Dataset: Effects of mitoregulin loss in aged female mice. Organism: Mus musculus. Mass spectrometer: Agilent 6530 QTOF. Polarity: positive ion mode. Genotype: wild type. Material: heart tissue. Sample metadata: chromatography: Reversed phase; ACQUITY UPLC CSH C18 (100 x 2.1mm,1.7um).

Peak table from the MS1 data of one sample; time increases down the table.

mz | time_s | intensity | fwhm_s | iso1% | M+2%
177.163 | 699 | 2.8e3 | 6 | - | -
149.132 | 699 | 2.7e3 | 6 | - | -
599.555 | 699 | 2.6e3 | 6 | 52 | -
191.179 | 699 | 2.6e3 | 6 | - | -
135.118 | 699 | 2.5e3 | 9 | - | -
373.238 | 699 | 2.4e3 | 6 | 31 | -
163.147 | 699 | 2.2e3 | 7 | - | -
853.685 | 699 | 2.1e3 | 9 | - | -
575.408 | 699 | 2.0e3 | 6 | 53 | -
1596.253 | 699 | 2.0e3 | 8 | 115 | 68
341.322 | 699 | 1.9e3 | 7 | - | -
967.505 | 699 | 1.6e3 | 8 | 59 | -
1612.229 | 700 | 9.0e3 | 9 | 124 | 73
591.440 | 700 | 5.0e3 | 6 | 40 | -
523.378 | 700 | 4.8e3 | 6 | 39 | -
509.363 | 700 | 4.1e3 | 6 | 39 | 15
777.617 | 700 | 3.9e3 | 6 | 75 | 32
327.305 | 700 | 3.8e3 | 6 | 32 | -
441.300 | 700 | 3.7e3 | 6 | 38 | -
885.598 | 700 | 3.3e3 | 7 | 70 | 26
387.253 | 700 | 2.5e3 | 6 | - | -
263.128 | 700 | 2.2e3 | 7 | - | -
273.257 | 700 | 2.2e3 | 7 | - | -
245.226 | 700 | 2.1e3 | 6 | - | -
388.255 | 700 | 2.1e3 | 141 | - | -
203.180 | 700 | 1.9e3 | 7 | - | -
409.382 | 700 | 1.9e3 | 6 | - | -
251.128 | 700 | 1.8e3 | 6 | - | -
477.446 | 700 | 1.7e3 | 6 | - | -
231.211 | 700 | 1.7e3 | 6 | - | -
237.112 | 700 | 4.0e3 | 6 | - | -
826.671 | 700 | 2.7e3 | 11 | 75 | 39
664.660 | 701 | 2.6e3 | 6 | 52 | -
1154.778 | 703 | 8.4e3 | 6 | 77 | 33
1238.871 | 704 | 4.4e3 | 6 | 87 | 39
1224.856 | 705 | 7.5e3 | 6 | 81 | 41
225.209 | 707 | 6.4e3 | 11 | - | -
303.129 | 707 | 1.1e4 | 84 | - | -
331.160 | 707 | 7.9e3 | 9 | 16 | -
318.148 | 707 | 2.2e3 | 11 | - | -
